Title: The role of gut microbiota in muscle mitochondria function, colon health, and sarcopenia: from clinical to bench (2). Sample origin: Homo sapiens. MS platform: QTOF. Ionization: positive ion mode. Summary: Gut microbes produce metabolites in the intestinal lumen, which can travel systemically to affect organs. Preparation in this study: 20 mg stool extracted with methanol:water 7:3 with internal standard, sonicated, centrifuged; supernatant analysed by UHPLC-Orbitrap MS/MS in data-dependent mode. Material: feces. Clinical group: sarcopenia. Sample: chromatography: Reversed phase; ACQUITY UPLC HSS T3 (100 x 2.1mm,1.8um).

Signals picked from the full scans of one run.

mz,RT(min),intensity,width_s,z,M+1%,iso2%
210.113,4.95,1.7e3,3,-,-,-
335.196,4.95,1.6e3,3,-,-,-
446.326,4.96,1.8e3,4,1,26,-
615.363,4.99,4.1e3,3,1,28,-
448.342,4.99,3.4e3,5,-,-,-
637.344,4.99,1.9e3,3,1,35,-
369.131,5.01,1.7e3,3,-,-,-
432.347,5.10,2.3e3,6,1,23,-
494.293,5.12,2.3e3,2,1,27,-
446.326,5.13,1.8e3,6,1,29,-
307.096,5.15,7.6e4,3,1,6,2
243.134,5.15,1.5e4,3,1,7,-
329.077,5.15,6.4e3,3,1,8,-
162.031,5.15,2.0e3,4,-,-,-
306.092,5.15,2.0e3,4,-,-,-
414.336,5.20,3.7e3,4,1,30,-
750.377,5.21,1.5e3,3,1,42,-
347.183,5.25,1.7e3,3,-,-,-
246.243,5.35,1.9e4,3,1,12,-
180.978,5.40,1.8e3,220,-,-,-
290.269,5.42,4.8e3,3,1,16,-
307.200,5.51,2.7e3,3,1,21,-
180.102,5.51,2.1e3,4,-,-,-
490.353,5.52,1.4e5,3,1,22,2
534.378,5.56,2.1e3,4,1,30,-
128.026,5.64,4.4e3,3,-,-,-
396.326,5.66,8.1e3,3,1,23,-
398.343,5.70,2.3e5,3,1,21,2
226.180,5.79,4.7e3,3,1,14,-
266.173,5.79,4.0e3,3,-,-,-
244.191,5.79,3.1e3,3,-,-,-
382.154,5.84,1.5e3,3,-,-,-
353.230,5.88,1.5e3,7,-,-,-
400.356,5.91,3.3e3,3,1,19,-
595.347,5.94,1.6e3,13,-,-,-
501.247,5.96,2.5e3,3,1,25,-
541.240,5.96,2.1e3,3,1,28,-
441.227,5.96,1.8e3,3,1,23,-
325.199,5.99,2.7e3,3,1,18,-
416.352,6.03,1.4e4,3,1,24,3
488.336,6.07,5.3e3,3,1,32,-
416.353,6.13,2.7e5,4,1,22,2
256.964,6.13,2.1e3,96,-,-,-
222.169,6.21,1.5e3,6,-,-,-
227.126,6.22,1.4e5,5,1,6,1
87.044,6.22,5.6e4,5,1,3,-
333.181,6.22,4.1e3,3,1,20,-
243.099,6.22,2.4e3,5,-,-,-
303.111,6.22,2.1e3,4,-,-,-
205.143,6.23,1.9e4,5,1,8,-
490.352,6.23,7.4e3,3,1,28,-
595.347,6.26,1.9e3,5,1,32,-
250.112,6.27,1.2e4,3,1,9,-
323.183,6.27,5.4e3,3,1,13,-
274.275,6.31,2.4e5,3,1,11,1
230.248,6.35,2.2e3,4,1,16,-
318.301,6.37,8.6e4,3,1,13,1
362.326,6.43,8.0e3,4,1,21,-
406.352,6.43,1.5e3,4,1,23,-
418.213,6.48,7.5e3,4,1,20,-
420.228,6.58,2.0e3,4,1,30,-
228.196,6.63,1.2e4,7,1,11,-
250.178,6.63,7.9e3,6,1,10,-
414.336,6.65,3.9e3,3,1,25,-
185.115,6.86,3.4e3,77,-,-,-
292.235,6.87,4.0e4,3,1,14,1
291.229,6.88,2.0e3,4,-,-,-
298.274,6.97,1.6e3,4,-,-,-
286.274,7.00,1.9e3,4,-,-,-
416.352,7.05,1.7e4,4,1,20,3
593.332,7.10,3.6e3,3,1,31,-
298.274,7.10,2.7e3,3,1,20,-
595.349,7.13,3.7e4,3,1,27,14
619.344,7.13,1.8e3,3,1,35,-
413.266,7.21,3.5e3,2,1,24,-
391.284,7.21,2.9e3,3,1,24,-
302.306,7.22,1.1e5,3,1,11,1
346.332,7.27,2.0e4,3,1,16,2
390.357,7.32,1.6e3,4,1,27,-
288.290,7.33,1.6e4,4,1,13,-
702.492,7.34,2.5e3,2,1,34,-
415.212,7.35,9.8e3,3,1,18,-
437.193,7.35,2.8e3,3,1,24,-
282.279,7.54,1.5e4,4,1,16,-
300.290,7.55,4.1e4,4,1,13,-
675.541,7.56,1.3e4,3,1,34,7
393.287,7.57,1.6e5,3,1,15,1
376.260,7.57,6.6e4,3,1,14,2
398.242,7.57,5.1e4,3,1,16,1
773.493,7.57,1.5e4,3,1,35,6
751.510,7.57,3.5e3,3,1,42,11
414.215,7.57,2.8e3,4,1,36,14
690.565,7.63,1.8e3,4,1,43,-
803.543,7.65,9.3e4,3,1,43,7
391.285,7.65,6.1e4,3,1,16,-
413.267,7.65,2.0e4,3,1,17,2
798.587,7.65,1.4e4,3,1,42,8
888.519,7.65,1.0e4,3,1,43,10
373.274,7.65,8.7e3,3,1,20,-
355.263,7.65,3.5e3,3,1,23,-
819.514,7.65,1.9e3,3,1,44,-
429.239,7.66,2.0e3,3,1,21,-
714.493,7.70,5.7e3,4,1,34,-
716.507,7.71,4.5e3,4,1,38,-
415.212,7.72,1.3e5,3,1,16,2
432.239,7.72,8.3e4,3,1,15,2
437.194,7.72,3.3e4,4,1,17,2
453.167,7.72,1.4e4,3,1,17,6
119.085,7.72,7.5e3,3,1,8,-
851.395,7.72,3.9e3,3,1,48,11
135.081,7.72,2.2e3,4,-,-,-
91.055,7.72,1.5e3,4,-,-,-
281.138,7.73,2.9e3,4,1,17,-
460.269,7.73,1.8e3,4,1,25,-
799.511,7.79,2.9e4,3,1,39,9
406.295,7.79,1.0e4,3,1,21,3
411.250,7.79,5.3e3,3,1,22,-
389.269,7.79,3.0e3,3,1,23,-
371.258,7.79,2.4e3,3,1,25,-
427.223,7.79,1.5e3,3,-,-,-
690.565,7.80,2.3e3,3,1,46,-
302.306,7.80,2.2e4,5,1,13,1
284.295,7.80,1.5e3,5,1,16,-
209.154,7.93,1.9e3,3,-,-,-
415.212,7.95,8.4e3,3,1,21,-
437.193,7.95,5.2e3,3,1,19,-
440.277,7.99,1.9e3,6,1,20,-
432.238,8.09,1.5e3,4,1,26,-
415.211,8.10,7.9e3,3,1,20,-
437.193,8.10,5.0e3,4,1,21,-
316.321,8.15,2.2e3,4,1,17,-
440.277,8.15,3.5e3,3,1,18,-
330.337,8.20,5.3e4,4,1,13,1
374.363,8.23,1.4e4,4,1,19,3
785.593,8.29,8.6e4,3,1,42,7
500.259,8.29,2.2e3,3,1,27,-
807.574,8.29,5.3e4,3,1,39,7
357.279,8.29,1.4e4,3,1,18,-
892.550,8.29,3.6e3,3,1,42,-
865.530,8.29,2.4e3,3,1,42,35
415.281,8.29,2.3e3,3,1,31,-
823.541,8.29,1.7e3,2,1,39,-
431.255,8.29,1.5e3,2,-,-,-
805.556,8.33,1.5e3,2,1,53,-
408.310,8.34,5.5e3,3,1,23,-
413.266,8.34,3.9e3,3,1,26,-
438.352,8.35,5.2e3,4,1,39,9
460.333,8.35,2.3e3,3,1,45,-
420.341,8.36,9.9e3,4,1,38,6
875.694,8.36,4.4e3,3,-,-,-
876.698,8.36,4.2e3,3,1,40,12
419.334,8.36,3.7e3,4,-,-,-
297.242,8.39,2.0e3,46,-,-,-
424.282,8.48,1.7e3,3,1,25,-
356.352,8.49,2.3e3,5,1,23,-
180.978,8.52,1.6e3,41,-,-,-
415.211,8.52,1.5e3,4,1,21,-
431.315,8.56,2.1e3,3,1,25,-
223.169,8.64,2.7e4,3,1,11,-
319.224,8.64,2.0e3,78,-,-,-
245.151,8.64,1.5e3,3,-,-,-
454.293,8.69,5.6e3,4,1,19,-
476.274,8.69,1.9e3,4,1,22,-
501.354,8.79,1.5e3,17,1,32,-
367.284,9.02,1.7e3,7,1,27,-
279.232,9.02,1.5e3,74,-,-,-
438.297,9.03,2.6e3,4,1,24,-
522.355,9.08,1.8e3,4,1,26,-
358.368,9.22,2.2e3,7,-,-,-
227.126,9.24,5.9e3,81,-,-,-
501.355,9.28,4.2e3,4,1,31,-
425.341,9.28,1.5e3,7,1,38,-
443.351,9.28,2.7e3,5,1,30,-
185.115,9.31,3.9e3,80,-,-,-
510.354,9.35,2.6e3,5,1,26,-
464.313,9.38,1.9e3,4,1,32,-
375.251,9.45,6.3e3,3,1,17,-
353.269,9.45,5.0e3,3,1,20,-
335.258,9.45,2.6e3,4,1,18,-
431.315,9.57,5.5e3,4,1,24,-
399.287,9.74,1.7e4,2,1,21,-
359.294,9.74,3.1e3,3,1,22,-
415.261,9.74,2.3e3,2,-,-,-
897.490,9.74,2.1e3,3,1,53,21
364.282,9.75,2.9e3,3,1,20,-
324.290,9.76,2.6e3,4,1,23,-
345.237,9.83,1.8e3,5,-,-,-
283.263,9.85,3.7e3,4,1,19,-
433.331,9.92,2.3e3,4,1,30,-
457.292,9.92,4.0e3,4,1,25,-
501.355,9.92,3.4e3,3,1,27,-
397.271,9.92,1.6e3,2,-,-,-
227.126,9.97,4.8e3,18,-,-,-
185.115,9.97,2.8e3,19,-,-,-
427.245,9.98,1.6e3,3,1,20,-
343.222,10.08,2.6e3,5,1,21,-
321.240,10.09,1.1e4,4,1,16,-
299.258,10.09,3.0e3,4,1,22,-
281.247,10.09,2.8e3,4,1,22,-
556.441,10.09,2.0e3,7,1,32,-
